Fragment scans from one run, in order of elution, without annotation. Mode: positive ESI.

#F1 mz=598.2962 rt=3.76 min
Large [above 30% of base peak]:
93.0730 153.0613 166.0971 167.0721 184.0712 185.0531 195.0970 200.9604 207.0707 227.1236 356.1802 357.0287 389.9727 411.1088 507.6740
Medium [5-30%]:
272.1432 495.9445 579.3018

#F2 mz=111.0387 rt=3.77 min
Large [above 30% of base peak]:
87.0036 91.0286 96.0091 99.0100 109.0312

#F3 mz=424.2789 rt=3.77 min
Large [above 30% of base peak]:
99.0456 110.0715 123.0426 143.0843 156.0766 165.1122 256.1203 277.0285 284.1478 295.1218 361.1840 364.1065 373.1867 376.3848 406.2424 422.2314 422.2641 424.2755

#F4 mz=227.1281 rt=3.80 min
Large [above 30% of base peak]:
227.1300
Medium [5-30%]:
78.9967 95.0856 109.0976 119.0511 125.0552 125.0952 126.9699 134.1125 135.1182 136.1160 137.0616 145.0983 150.0975 153.0959 163.1102 164.1175 181.1261

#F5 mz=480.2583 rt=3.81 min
Large [above 30% of base peak]:
103.0400 107.0479 143.1105 283.1713 284.1700 305.8563 470.2724
Medium [5-30%]:
108.0474 125.0330 145.0480 151.0733 175.1116 215.1143 216.1039 277.1841 410.2108 419.2426 472.5298

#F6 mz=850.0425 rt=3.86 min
Large [above 30% of base peak]:
137.0616 178.1314 179.0719 205.0847 247.0679 247.9272 277.1643 354.1089 432.1996 496.2638 543.9607 652.2342 697.7253 765.2130 791.2659 807.9941 808.0303 836.9904

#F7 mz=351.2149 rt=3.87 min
Large [above 30% of base peak]:
97.0614 125.0975 137.1361 145.0978 183.1033 187.1088 235.1172 280.0611 293.1859 329.1424 332.6827 333.2123 335.1856 335.2766 338.1365 349.1940
Medium [5-30%]:
309.1331 337.1575

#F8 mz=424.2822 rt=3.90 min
Large [above 30% of base peak]:
424.2809
Medium [5-30%]:
105.0700 168.0733 173.0947 248.1535 252.1529 254.0156 269.1349 302.2584 353.1819 358.9775 360.2668 365.1833 369.2305 378.2719 379.3219 405.1456 405.2297

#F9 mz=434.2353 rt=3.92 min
Large [above 30% of base peak]:
139.0493 157.0842 163.1487 168.1145 182.0611 203.0542 213.1111 215.1144 243.1260 247.1586 257.0567 263.1191 277.0981 328.9946 387.1635 399.1978 399.2730 417.2101

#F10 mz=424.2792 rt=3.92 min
Large [above 30% of base peak]:
101.0660 157.0817 166.1306 191.1110 221.1449 231.1285 305.1649 307.1581 348.2602 350.2701 359.2562 364.1978 369.2610 378.2656 391.2107 404.2417 405.1655 424.2779

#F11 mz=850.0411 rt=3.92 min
Large [above 30% of base peak]:
167.0697 167.0902 231.1350 251.0712 289.2034 299.1352 309.1297 342.0482 376.9174 419.2306 521.3144 543.1666 765.7962 803.6725 807.9957 821.7450 848.3820 850.0388

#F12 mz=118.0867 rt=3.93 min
Large [above 30% of base peak]:
118.0863
Medium [5-30%]:
99.0417

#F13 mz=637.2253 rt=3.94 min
Large [above 30% of base peak]:
151.1075 167.0721 191.0697 221.0797 232.0030 275.2479 286.1618 383.1642 390.1730 441.1472 454.2281 479.2644 487.2397 535.1989 621.3793 635.1916 635.3645 637.2239

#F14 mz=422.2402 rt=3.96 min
Large [above 30% of base peak]:
112.0891 125.0952 135.0049 171.1358 181.1073 189.1127 217.1061 227.1249 243.1184 265.1012 297.1475 333.2048 337.1755 359.1429 368.2452 378.2716 385.2188 387.2023

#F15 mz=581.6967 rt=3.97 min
Large [above 30% of base peak]:
113.0975 133.0877 155.0971 163.0775 167.0670 171.0994 233.0731 245.1311 257.8156 287.1749 305.2063 339.7136 373.2326 383.7286 438.2001 539.1705 576.7068 579.3364

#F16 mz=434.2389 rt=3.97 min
Large [above 30% of base peak]:
107.0496 154.0615 158.9958 173.0814 175.0747 193.0698 205.1272 213.1100 219.0448 259.1643 307.2344 336.8215 339.6696 379.2053 379.2789 400.2010 414.8336 432.3192

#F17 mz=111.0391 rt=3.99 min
Large [above 30% of base peak]:
79.0161 88.0204 91.0268 91.0526 96.0105 98.0214 108.0184
Medium [5-30%]:
97.0241 99.8981

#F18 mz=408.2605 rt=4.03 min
Large [above 30% of base peak]:
171.1021 192.0850 198.1019 203.1334 245.1405 373.2226 374.2270
Medium [5-30%]:
132.9845 149.9855 157.0816 192.9787 200.0400 214.1154 231.1167 261.1171 264.1648 355.2146 389.2156

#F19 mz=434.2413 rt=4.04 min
Large [above 30% of base peak]:
140.0708 182.0690 185.1695 193.0699 204.0894 217.1308 227.1267 245.1437 248.9431 265.0993 270.1433 293.2096 295.1360 332.9509 365.2644 393.1592 401.2733 417.2382

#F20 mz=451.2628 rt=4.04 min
Large [above 30% of base peak]:
95.0914 97.0692 123.1220 139.0469 151.0391 171.0969 173.1154 185.1317 211.1066 334.1635 337.0916 401.0662 414.2307 415.2347 417.1773 434.2227 449.2172 449.2657

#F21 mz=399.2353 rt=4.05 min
Large [above 30% of base peak]:
399.2364
Medium [5-30%]:
88.0745 139.0469 141.0938 153.0909 165.0534 173.0918 181.1286 207.1050 267.1618 333.2084 347.2107 357.2203 365.1943 365.2242 372.9369 373.2787 383.2380

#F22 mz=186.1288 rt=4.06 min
Large [above 30% of base peak]:
127.1087 141.0630 163.1137 181.1268 182.1306
Medium [5-30%]:
119.1162

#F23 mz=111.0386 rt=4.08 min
Large [above 30% of base peak]:
79.0153 87.0050 88.0129 88.1193 97.0281 99.0118

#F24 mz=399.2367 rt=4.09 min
Large [above 30% of base peak]:
119.0858 149.0593 171.0994 233.1004 279.9312 365.2149 381.4035 383.2167 397.2269 397.2731 399.2353
Medium [5-30%]:
157.0816 159.0761 284.1175 352.2220 359.2408 383.1447 385.1045

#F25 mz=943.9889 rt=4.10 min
Large [above 30% of base peak]:
163.0720 214.1998 321.1316 464.2821 511.2999 765.2292 943.9814
Medium [5-30%]:
167.0979 220.0729 338.7983 365.0897 422.1620 575.1517 628.3663 737.3703 845.3097 856.5828 911.3363

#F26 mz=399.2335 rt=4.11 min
Large [above 30% of base peak]:
83.0476 121.0660 226.8661 243.1650 247.1304 252.1653 261.1556 286.2191 291.1911 321.1666 348.2192 359.2673 365.2340 371.2154 380.2204 381.2444 397.2311 399.2344

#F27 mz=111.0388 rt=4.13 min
Large [above 30% of base peak]:
79.0161 88.0204 111.0393

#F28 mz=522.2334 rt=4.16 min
Large [above 30% of base peak]:
135.1193 155.1145 203.0654 261.1138 278.1977 280.1840 285.2110 318.1596 325.1471 343.2144 365.2036 386.0375 465.1519 479.2340 487.2047 493.1817 507.5309 520.2818

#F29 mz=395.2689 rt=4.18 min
Large [above 30% of base peak]:
118.0867
Medium [5-30%]:
119.0913 153.0885 189.1346 209.1557 213.2030 223.7777 234.1518 236.1638 244.1922 247.1585 248.2035 309.1331 317.2031 347.1813 375.2480 377.2346 395.2661

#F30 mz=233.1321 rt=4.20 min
Large [above 30% of base peak]:
91.0527 167.0183 167.9625 191.0918 199.0040 207.0509 207.1253 211.0980 218.1075

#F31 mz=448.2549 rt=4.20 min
Large [above 30% of base peak]:
141.0396 143.0677 154.0987 165.1685 189.1139 209.1529 227.1314 228.1286 243.1237 244.1208 245.1332 250.1051 262.8193 266.1654 319.9993 360.2743 413.2177 446.2624

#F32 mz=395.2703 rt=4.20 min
Large [above 30% of base peak]:
109.1018 118.0844 119.0853 310.1476
Medium [5-30%]:
101.0560 139.0704 145.0649 163.1106 173.0939 175.0907 203.1194 234.0850 312.9793 335.1456 352.1291 359.2110 377.3420 393.2619

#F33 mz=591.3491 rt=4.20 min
Large [above 30% of base peak]:
124.0812 127.0394 146.0915 233.1400 269.0891 270.8496 278.1900 285.1776 327.1187 484.2520 534.3213 573.2275
Medium [5-30%]:
135.1205 232.1304 282.2076 351.2120 432.3071 534.2294

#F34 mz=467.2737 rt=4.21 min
Large [above 30% of base peak]:
83.0495 90.9806 101.0600 121.0406 125.0953 229.1446 230.1960 251.1090 253.1450 260.1384 261.1076 273.0461 295.1669 387.7895 449.2697 465.2209 465.2620 467.2701

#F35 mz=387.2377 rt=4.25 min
Large [above 30% of base peak]:
119.0880 153.0959 166.0972 167.1107 227.1310 387.2351
Medium [5-30%]:
107.0846 141.0867 168.1093 181.0431 181.1207 200.0344 215.1464 327.1869 332.3600 351.2398 357.2242 385.1710

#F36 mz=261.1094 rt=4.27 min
Large [above 30% of base peak]:
123.0580 192.9566 219.0596 245.1873 257.2415 261.1067
Medium [5-30%]:
243.1867

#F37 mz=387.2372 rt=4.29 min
Large [above 30% of base peak]:
151.0366 153.0885 171.0969 181.1073 191.0202 231.1379 233.1763 237.1454 259.0940 305.1266 317.6705 321.2057 364.9225 367.2465 369.1917 369.2225 370.1901 387.2395

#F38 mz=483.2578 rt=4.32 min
Large [above 30% of base peak]:
95.0875 163.0750 246.1563 271.0950 279.1568 284.1445 291.1301 295.1531 307.1475 335.1855 353.2078 404.2895 415.2753 433.1754 437.2354 441.1641 481.2861 483.2574

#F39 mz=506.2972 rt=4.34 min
Large [above 30% of base peak]:
95.0817 124.0768 137.1314 140.0685 145.1271 159.0862 165.1302 177.1140 238.1752 239.1457 243.1526 255.0875 259.1101 284.2014 316.1524 333.1396 377.2415 405.7137

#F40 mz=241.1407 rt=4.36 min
Large [above 30% of base peak]:
241.1438
Medium [5-30%]:
98.1081 118.0965 131.0840 169.0772 177.9828 178.0464 227.8313

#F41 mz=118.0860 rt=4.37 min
Large [above 30% of base peak]:
118.0871
Medium [5-30%]:
107.5129

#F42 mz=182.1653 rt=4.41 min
Large [above 30% of base peak]:
96.9752 97.1045 111.1141 125.9438 137.0941 138.1272 152.0743 155.0700 156.1065 156.1363 159.9675 160.9824 163.9928 177.9749
Medium [5-30%]:
100.9520 111.1294 163.9699 165.1359

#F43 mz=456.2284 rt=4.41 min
Large [above 30% of base peak]:
211.0956 239.1257 246.1438 267.1165 456.2291
Medium [5-30%]:
107.0907 114.0933 179.1118 204.1462 207.1338 223.1358 240.1299 269.1281 277.1477 303.1228 309.1995 310.2350 454.3003

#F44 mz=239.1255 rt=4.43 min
Large [above 30% of base peak]:
239.1242
Medium [5-30%]:
105.0699 129.0504 163.0751 220.9557 223.1151 227.1028
Small [below 5%]:
177.1326

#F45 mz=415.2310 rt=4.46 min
Large [above 30% of base peak]:
97.1026 111.0854 114.0933 124.0502 125.0952 125.1130 126.1023 174.1318 189.1139 227.1270 228.1364 241.0771 278.1712 295.2044 304.9600 349.1844 391.1909 415.2357

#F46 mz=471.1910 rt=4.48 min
Large [above 30% of base peak]:
123.0801 125.0931 140.0686 199.0629 227.0547 227.1268 241.1698 242.1402 259.0910 263.0831 264.1649 265.0477 275.1030 281.1467 301.1706 417.2628 424.2684 464.7322

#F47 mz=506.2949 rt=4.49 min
Large [above 30% of base peak]:
109.0977 189.1238 192.0603 209.1127 227.1291 245.1321 245.1749 246.1408 265.1740 283.1469 301.1568 307.2033 405.2696 471.2667 472.2602 488.3290 489.2739 491.2855

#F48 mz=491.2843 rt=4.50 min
Large [above 30% of base peak]:
89.0568 111.0792 126.1046 153.1255 227.1389 283.1737 333.2124 359.2450 370.2205 453.2462 453.2885 455.2799 456.1881 471.2634 472.2666 472.5258 489.2585 491.2854

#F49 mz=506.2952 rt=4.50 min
Large [above 30% of base peak]:
76.8837 117.0662 163.1082 166.0896 227.1277 245.1385 246.1409 263.8226 298.0669 424.9239 453.2502 454.2632
Medium [5-30%]:
181.1300 182.1255 191.1276 312.2483 433.9373 473.2737

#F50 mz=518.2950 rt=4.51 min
Large [above 30% of base peak]:
115.0360 133.0924 139.0752 171.0996 219.1422 223.1004 236.1671 253.1387 283.1570 291.1472 316.1314 319.2140 370.9323 401.2099 404.9816 430.4328 433.2791 498.5118

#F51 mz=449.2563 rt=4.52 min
Large [above 30% of base peak]:
105.0740 133.0646 134.0677 136.1253 149.1371 193.1281 247.1024 269.1838 277.2074 282.0842 298.1355 309.1263 386.2215 393.2226 415.2332 429.1908 431.2539 433.2667

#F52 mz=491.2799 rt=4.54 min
Large [above 30% of base peak]:
491.2810
Medium [5-30%]:
93.0706 122.0391 143.1034 181.0405 195.0833 273.1774 309.2135 319.1392 399.2331 427.3366 432.0218 435.2772 453.2568 471.1696 475.7027 480.3010 489.2781

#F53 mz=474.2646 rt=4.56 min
Large [above 30% of base peak]:
99.0466 140.0685 183.1059 213.1130 227.1507 269.1379 278.8945 281.1732 313.1938 387.2102 413.2563 430.2057 439.2304 452.9370 458.2834 471.2386 471.2774 472.2585

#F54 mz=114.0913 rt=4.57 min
Large [above 30% of base peak]:
114.0915
Medium [5-30%]:
89.6769

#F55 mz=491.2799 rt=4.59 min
Large [above 30% of base peak]:
149.0570 230.1568 291.1641 307.1476 364.0612 366.0324 413.1150 437.2647 491.2801
Medium [5-30%]:
175.1459 186.0742 223.0943 245.1345 251.1405 271.2097 405.1975 421.2804 445.1146

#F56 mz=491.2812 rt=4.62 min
Large [above 30% of base peak]:
160.0858 171.1074 190.8940 207.0995 213.1160 222.0860 227.1239 233.1128 241.1173 253.1482 333.1725 373.2407 411.1295 425.2230 428.1056 489.1992 491.2836
Medium [5-30%]:
471.1526

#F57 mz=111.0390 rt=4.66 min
Large [above 30% of base peak]:
87.0051 88.0236 97.0265 99.0139 107.0126
Medium [5-30%]:
101.0599

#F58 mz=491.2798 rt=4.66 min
Large [above 30% of base peak]:
221.1417 251.1183 491.2827
Medium [5-30%]:
88.0390 115.0722 189.0006 190.1228 195.0360 236.0813 252.9740 325.1009 371.2038 395.1285 423.2328 434.1274 453.2584 453.8977 488.0870

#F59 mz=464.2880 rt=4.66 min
Large [above 30% of base peak]:
95.0526 113.1398 126.0955 141.0867 171.1021 180.0948 207.1709 241.1495 245.1543 249.1111 297.1359 297.1955 305.1378 377.2114 391.1868 411.2453 412.2586 429.2549

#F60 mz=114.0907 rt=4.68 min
Large [above 30% of base peak]:
114.0902
Medium [5-30%]:
102.5060

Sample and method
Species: Homo sapiens
MS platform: maXis
Treatment: common beauty products applied
Method: C18 positive ESI, maXis Q-TOF
Clinical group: healthy
Material: skin swab, Arm
Time: week 5.5
Dataset: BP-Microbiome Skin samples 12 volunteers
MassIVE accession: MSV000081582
